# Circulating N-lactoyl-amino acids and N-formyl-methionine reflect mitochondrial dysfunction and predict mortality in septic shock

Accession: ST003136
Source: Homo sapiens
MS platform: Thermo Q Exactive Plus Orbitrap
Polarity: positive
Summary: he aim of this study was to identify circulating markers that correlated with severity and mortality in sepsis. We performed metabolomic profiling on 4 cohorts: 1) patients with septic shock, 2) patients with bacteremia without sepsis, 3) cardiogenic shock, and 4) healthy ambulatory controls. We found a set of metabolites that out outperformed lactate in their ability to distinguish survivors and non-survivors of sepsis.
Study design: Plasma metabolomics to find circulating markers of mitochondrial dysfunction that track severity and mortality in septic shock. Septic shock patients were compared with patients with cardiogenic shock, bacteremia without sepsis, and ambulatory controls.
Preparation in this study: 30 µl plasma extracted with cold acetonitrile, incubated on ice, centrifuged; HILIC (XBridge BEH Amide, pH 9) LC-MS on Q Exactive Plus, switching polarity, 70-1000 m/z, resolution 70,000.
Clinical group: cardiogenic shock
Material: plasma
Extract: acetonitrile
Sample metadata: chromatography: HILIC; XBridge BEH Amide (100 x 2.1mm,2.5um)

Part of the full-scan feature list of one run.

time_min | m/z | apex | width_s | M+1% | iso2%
14.16 | 231.066 | 2.4e5 | 46 | 7 | -
14.16 | 191.073 | 1.6e5 | 53 | - | -
14.16 | 189.058 | 1.5e5 | 49 | 8 | -
14.16 | 165.021 | 8.9e4 | 44 | - | -
14.16 | 261.077 | 5.8e4 | 129 | - | -
14.16 | 334.137 | 4.8e4 | 80 | - | -
14.16 | 382.200 | 4.5e4 | 71 | - | -
14.16 | 223.045 | 4.3e4 | 89 | - | -
14.16 | 457.161 | 4.0e4 | 83 | - | -
14.16 | 120.011 | 3.9e4 | 116 | - | -
14.16 | 197.989 | 3.6e4 | 66 | - | -
14.16 | 138.055 | 3.5e4 | 203 | - | -
14.16 | 409.200 | 3.5e4 | 49 | - | -
14.16 | 142.086 | 3.0e4 | 207 | - | -
14.18 | 194.118 | 2.9e5 | 18 | 12 | -
14.18 | 245.024 | 4.3e4 | 87 | - | -
14.20 | 134.118 | 1.1e5 | 25 | - | -
14.20 | 226.107 | 3.3e4 | 91 | - | -
14.23 | 299.258 | 6.4e4 | 7 | - | -
14.23 | 155.070 | 6.2e4 | 92 | - | -
14.23 | 127.075 | 4.3e4 | 21 | - | -
14.23 | 321.240 | 3.9e4 | 5 | - | -
14.23 | 271.227 | 3.4e4 | 9 | - | -
14.25 | 217.107 | 1.1e5 | 11 | - | -
14.25 | 172.133 | 1.0e5 | 9 | - | -
14.25 | 288.004 | 6.2e4 | 41 | - | -
14.25 | 185.081 | 5.9e4 | 14 | - | -
14.25 | 223.064 | 4.4e4 | 9 | - | -
14.25 | 155.107 | 4.3e4 | 26 | - | -
14.25 | 192.088 | 4.2e4 | 13 | - | -
14.25 | 338.162 | 4.1e4 | 50 | - | -
14.27 | 109.101 | 6.5e4 | 14 | - | -
14.27 | 108.056 | 5.5e4 | 14 | - | -
14.27 | 95.086 | 5.3e4 | 113 | - | -
14.27 | 186.149 | 4.6e4 | 8 | - | -
14.27 | 161.082 | 3.2e4 | 14 | - | -
14.27 | 334.913 | 3.2e4 | 39 | - | -
14.27 | 234.185 | 3.0e4 | 5 | - | -
14.29 | 120.056 | 2.1e5 | 13 | - | -
14.29 | 122.071 | 1.6e5 | 13 | - | -
14.29 | 327.008 | 1.4e5 | 7 | - | -
14.29 | 339.264 | 1.4e5 | 8 | 20 | -
14.29 | 316.188 | 1.3e5 | 8 | 20 | -
14.29 | 329.005 | 1.3e5 | 8 | - | -
14.29 | 200.165 | 7.2e4 | 8 | - | -
14.29 | 220.133 | 5.6e4 | 8 | - | -
14.29 | 332.162 | 5.5e4 | 8 | - | -
14.29 | 163.075 | 4.5e4 | 9 | - | -
14.29 | 135.067 | 4.3e4 | 16 | - | -
14.29 | 199.169 | 4.1e4 | 14 | - | -
14.29 | 98.984 | 3.9e4 | 9 | - | -
14.29 | 331.002 | 3.7e4 | 9 | - | -
14.29 | 309.986 | 3.4e4 | 46 | - | -
14.29 | 161.096 | 3.2e4 | 5 | - | -
14.29 | 227.175 | 3.1e4 | 13 | - | -
14.29 | 159.067 | 3.1e4 | 12 | - | -
14.31 | 228.196 | 2.3e5 | 7 | 11 | -
14.31 | 134.071 | 9.8e4 | 17 | - | -
14.31 | 136.062 | 9.4e4 | 521 | - | -
14.31 | 214.180 | 8.9e4 | 8 | - | -
14.31 | 137.071 | 8.1e4 | 18 | - | -
14.31 | 174.077 | 8.0e4 | 12 | - | -
14.31 | 143.118 | 7.3e4 | 12 | - | -
14.31 | 399.251 | 6.3e4 | 7 | - | -
14.31 | 173.082 | 5.3e4 | 12 | - | -
14.31 | 294.206 | 4.9e4 | 8 | - | -
14.33 | 149.023 | 4.0e5 | 13 | 8 | -
14.33 | 313.143 | 3.8e5 | 14 | 20 | -
14.33 | 279.159 | 1.6e5 | 9 | 19 | -
14.33 | 205.086 | 1.2e5 | 13 | - | -
14.33 | 415.211 | 1.2e5 | 9 | 25 | -
14.33 | 288.253 | 9.1e4 | 11 | - | -
14.33 | 262.238 | 8.6e4 | 11 | - | -
14.33 | 432.238 | 6.7e4 | 8 | 23 | -
14.33 | 158.154 | 5.1e4 | 11 | - | -
14.33 | 473.265 | 4.8e4 | 8 | - | -
14.33 | 358.201 | 4.4e4 | 11 | - | -
14.33 | 460.269 | 2.9e4 | 8 | - | -
14.36 | 91.054 | 1.8e5 | 17 | 8 | -
14.36 | 258.243 | 5.5e4 | 9 | - | -
14.36 | 179.118 | 3.6e4 | 11 | - | -
14.38 | 118.086 | 8.3e5 | 11 | - | -
14.38 | 290.269 | 6.3e5 | 9 | 16 | -
14.38 | 256.263 | 7.8e4 | 9 | - | -
14.38 | 282.279 | 6.5e4 | 9 | - | -
14.38 | 318.300 | 5.0e4 | 9 | - | -
14.38 | 353.266 | 3.3e4 | 9 | - | -
14.44 | 281.048 | 1.5e5 | 85 | - | -
14.44 | 125.107 | 1.2e5 | 9 | - | -
14.44 | 128.107 | 8.9e4 | 195 | - | -
14.44 | 758.569 | 6.7e4 | 8 | 48 | -
14.44 | 782.569 | 5.0e4 | 8 | 48 | -
14.44 | 297.022 | 4.6e4 | 84 | - | -
14.44 | 760.584 | 3.9e4 | 7 | - | -
14.44 | 217.083 | 3.4e4 | 16 | - | -
14.44 | 218.936 | 3.3e4 | 318 | - | -
14.44 | 198.185 | 3.2e4 | 17 | - | -
14.47 | 142.123 | 9.9e4 | 22 | - | -
14.47 | 258.279 | 9.2e4 | 9 | 15 | -
14.47 | 111.092 | 5.1e4 | 60 | - | -
